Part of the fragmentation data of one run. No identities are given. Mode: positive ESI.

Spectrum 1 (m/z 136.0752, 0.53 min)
1. m/z:79.014 I:296
2. m/z:83.022 I:108
3. m/z:90.016 I:113
4. m/z:91.051 I:220
5. m/z:108.992 I:113
6. m/z:110.036 I:145
7. m/z:116.071 I:134
8. m/z:119.035 I:290
9. m/z:119.050 I:199
10. m/z:136.077 I:1000

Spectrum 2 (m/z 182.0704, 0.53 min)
1. m/z:97.968 I:78
2. m/z:119.047 I:286
3. m/z:123.042 I:346
4. m/z:136.075 I:884
5. m/z:137.079 I:140
6. m/z:147.043 I:199
7. m/z:165.053 I:1000

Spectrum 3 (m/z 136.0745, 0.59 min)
1. m/z:91.052 I:39
2. m/z:107.048 I:39
3. m/z:109.065 I:60
4. m/z:112.087 I:47
5. m/z:117.947 I:49
6. m/z:118.061 I:54
7. m/z:119.043 I:310
8. m/z:121.034 I:37
9. m/z:136.074 I:1000

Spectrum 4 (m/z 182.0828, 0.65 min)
1. m/z:119.048 I:108
2. m/z:123.043 I:222
3. m/z:136.074 I:1000
4. m/z:137.078 I:50
5. m/z:141.955 I:41
6. m/z:147.042 I:81
7. m/z:159.965 I:56
8. m/z:165.053 I:861
9. m/z:166.053 I:65
10. m/z:182.081 I:584

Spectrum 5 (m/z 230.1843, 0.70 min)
1. m/z:100.074 I:210
2. m/z:114.091 I:152
3. m/z:116.068 I:167
4. m/z:142.085 I:1000
5. m/z:143.091 I:202
6. m/z:170.079 I:206
7. m/z:184.105 I:117
8. m/z:201.016 I:109
9. m/z:211.048 I:109
10. m/z:230.184 I:747

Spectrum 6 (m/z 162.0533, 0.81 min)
1. m/z:100.075 I:97
2. m/z:116.049 I:170
3. m/z:117.978 I:128
4. m/z:134.058 I:183
5. m/z:139.086 I:135
6. m/z:144.041 I:100
7. m/z:157.027 I:80
8. m/z:162.054 I:1000

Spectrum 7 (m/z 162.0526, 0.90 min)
1. m/z:79.000 I:66
2. m/z:84.961 I:110
3. m/z:89.055 I:62
4. m/z:115.959 I:60
5. m/z:117.976 I:52
6. m/z:125.056 I:52
7. m/z:129.057 I:75
8. m/z:134.061 I:81
9. m/z:144.039 I:160
10. m/z:162.052 I:1000

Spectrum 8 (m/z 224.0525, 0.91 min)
1. m/z:114.951 I:56
2. m/z:116.045 I:81
3. m/z:134.039 I:50
4. m/z:151.022 I:77
5. m/z:162.054 I:1000
6. m/z:162.121 I:69
7. m/z:163.057 I:165
8. m/z:172.958 I:58
9. m/z:178.170 I:69
10. m/z:186.000 I:69

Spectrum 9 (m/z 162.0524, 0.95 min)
1. m/z:84.956 I:35
2. m/z:106.065 I:49
3. m/z:107.046 I:37
4. m/z:116.048 I:69
5. m/z:117.913 I:59
6. m/z:134.943 I:51
7. m/z:144.046 I:62
8. m/z:145.018 I:79
9. m/z:154.107 I:47
10. m/z:162.053 I:1000

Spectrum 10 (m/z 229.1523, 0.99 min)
1. m/z:142.087 I:210
2. m/z:142.963 I:29
3. m/z:143.089 I:26
4. m/z:170.080 I:38
5. m/z:177.959 I:21
6. m/z:204.966 I:31
7. m/z:205.034 I:27
8. m/z:212.212 I:42
9. m/z:229.153 I:1000

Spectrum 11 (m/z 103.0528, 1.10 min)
1. m/z:77.038 I:126
2. m/z:84.957 I:53
3. m/z:103.052 I:1000

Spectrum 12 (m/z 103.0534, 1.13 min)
1. m/z:77.035 I:65
2. m/z:84.958 I:187
3. m/z:103.054 I:1000

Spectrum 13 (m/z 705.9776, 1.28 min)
1. m/z:441.981 I:108
2. m/z:513.464 I:108
3. m/z:532.876 I:118
4. m/z:540.952 I:111
5. m/z:582.013 I:249
6. m/z:602.028 I:298
7. m/z:603.030 I:207
8. m/z:644.013 I:1000
9. m/z:644.982 I:177
10. m/z:705.982 I:721

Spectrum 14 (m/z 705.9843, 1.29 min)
1. m/z:228.970 I:95
2. m/z:254.921 I:89
3. m/z:327.964 I:98
4. m/z:518.013 I:152
5. m/z:602.023 I:282
6. m/z:644.011 I:731
7. m/z:645.006 I:222
8. m/z:646.014 I:104
9. m/z:685.964 I:155
10. m/z:705.981 I:1000

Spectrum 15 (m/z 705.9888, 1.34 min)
1. m/z:85.965 I:85
2. m/z:309.954 I:82
3. m/z:349.967 I:92
4. m/z:388.984 I:75
5. m/z:539.993 I:97
6. m/z:553.392 I:72
7. m/z:602.022 I:192
8. m/z:644.011 I:1000
9. m/z:645.023 I:150
10. m/z:705.980 I:860

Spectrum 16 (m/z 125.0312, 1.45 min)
1. m/z:84.958 I:1000
2. m/z:97.007 I:68
3. m/z:102.970 I:188

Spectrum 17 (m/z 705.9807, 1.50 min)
1. m/z:496.855 I:70
2. m/z:583.015 I:76
3. m/z:601.096 I:74
4. m/z:602.022 I:131
5. m/z:603.019 I:86
6. m/z:644.011 I:1000
7. m/z:645.010 I:264
8. m/z:677.976 I:113
9. m/z:685.996 I:82
10. m/z:705.980 I:930

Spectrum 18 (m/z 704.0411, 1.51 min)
1. m/z:84.916 I:78
2. m/z:288.933 I:78
3. m/z:397.691 I:142
4. m/z:446.851 I:78
5. m/z:538.009 I:98
6. m/z:589.044 I:84
7. m/z:602.022 I:132
8. m/z:603.020 I:142
9. m/z:644.008 I:1000
10. m/z:644.986 I:166

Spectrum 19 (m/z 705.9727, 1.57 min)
1. m/z:229.926 I:107
2. m/z:390.890 I:159
3. m/z:555.955 I:97
4. m/z:601.185 I:103
5. m/z:602.016 I:331
6. m/z:623.027 I:97
7. m/z:644.008 I:862
8. m/z:645.018 I:214
9. m/z:685.981 I:114
10. m/z:705.980 I:1000

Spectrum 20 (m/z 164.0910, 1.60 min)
1. m/z:106.991 I:79
2. m/z:118.942 I:242
3. m/z:122.059 I:70
4. m/z:126.019 I:63
5. m/z:142.963 I:67
6. m/z:145.924 I:65
7. m/z:153.060 I:77
8. m/z:164.092 I:1000

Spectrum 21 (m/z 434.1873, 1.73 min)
1. m/z:169.095 I:154
2. m/z:177.136 I:63
3. m/z:192.042 I:69
4. m/z:218.036 I:57
5. m/z:219.044 I:57
6. m/z:269.946 I:76
7. m/z:328.965 I:76
8. m/z:361.993 I:79
9. m/z:432.138 I:63
10. m/z:434.183 I:1000

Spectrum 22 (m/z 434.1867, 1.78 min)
1. m/z:126.057 I:112
2. m/z:126.101 I:76
3. m/z:141.095 I:67
4. m/z:147.034 I:79
5. m/z:154.026 I:69
6. m/z:169.097 I:253
7. m/z:226.161 I:72
8. m/z:268.187 I:67
9. m/z:280.088 I:72
10. m/z:434.187 I:1000

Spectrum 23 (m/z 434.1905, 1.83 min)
1. m/z:129.136 I:67
2. m/z:169.095 I:181
3. m/z:170.105 I:74
4. m/z:196.142 I:69
5. m/z:246.127 I:93
6. m/z:257.976 I:57
7. m/z:323.155 I:67
8. m/z:334.984 I:67
9. m/z:388.099 I:65
10. m/z:434.192 I:1000

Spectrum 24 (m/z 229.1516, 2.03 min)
1. m/z:128.044 I:257
2. m/z:145.924 I:376
3. m/z:146.958 I:275
4. m/z:156.079 I:275
5. m/z:177.049 I:229
6. m/z:184.097 I:523
7. m/z:185.059 I:248
8. m/z:191.970 I:239
9. m/z:204.965 I:303
10. m/z:229.155 I:1000

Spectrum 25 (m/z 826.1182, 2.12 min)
1. m/z:188.069 I:244
2. m/z:189.073 I:46
3. m/z:205.095 I:273
4. m/z:206.104 I:48
5. m/z:622.029 I:1000
6. m/z:623.029 I:92
7. m/z:624.032 I:47

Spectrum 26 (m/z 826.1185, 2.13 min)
1. m/z:188.070 I:226
2. m/z:189.075 I:79
3. m/z:205.095 I:231
4. m/z:206.099 I:93
5. m/z:477.994 I:49
6. m/z:540.007 I:67
7. m/z:622.029 I:1000
8. m/z:623.031 I:239

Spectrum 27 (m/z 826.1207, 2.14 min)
1. m/z:188.071 I:263
2. m/z:189.078 I:46
3. m/z:205.096 I:393
4. m/z:393.966 I:55
5. m/z:477.993 I:55
6. m/z:540.003 I:117
7. m/z:622.029 I:1000
8. m/z:623.032 I:228
9. m/z:624.030 I:51

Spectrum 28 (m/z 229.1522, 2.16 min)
1. m/z:86.094 I:636
2. m/z:112.051 I:100
3. m/z:114.973 I:85
4. m/z:116.069 I:1000
5. m/z:145.933 I:125
6. m/z:163.945 I:163
7. m/z:168.063 I:100
8. m/z:182.097 I:100
9. m/z:204.968 I:119
10. m/z:229.153 I:840

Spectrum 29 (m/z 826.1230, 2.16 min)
1. m/z:118.065 I:57
2. m/z:188.070 I:386
3. m/z:189.072 I:66
4. m/z:205.096 I:229
5. m/z:206.099 I:57
6. m/z:413.981 I:47
7. m/z:477.989 I:53
8. m/z:540.010 I:111
9. m/z:622.031 I:1000
10. m/z:623.034 I:155

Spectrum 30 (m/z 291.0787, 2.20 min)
1. m/z:85.103 I:81
2. m/z:115.005 I:154
3. m/z:132.068 I:87
4. m/z:147.061 I:72
5. m/z:159.033 I:128
6. m/z:190.908 I:72
7. m/z:220.072 I:75
8. m/z:289.079 I:113
9. m/z:289.115 I:122
10. m/z:291.080 I:1000

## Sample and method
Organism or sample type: Homo sapiens
Instrument: maXis impact HD
Sample: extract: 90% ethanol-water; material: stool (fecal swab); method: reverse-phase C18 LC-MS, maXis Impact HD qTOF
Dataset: American Gut Phase 1 - Metabolomics
MassIVE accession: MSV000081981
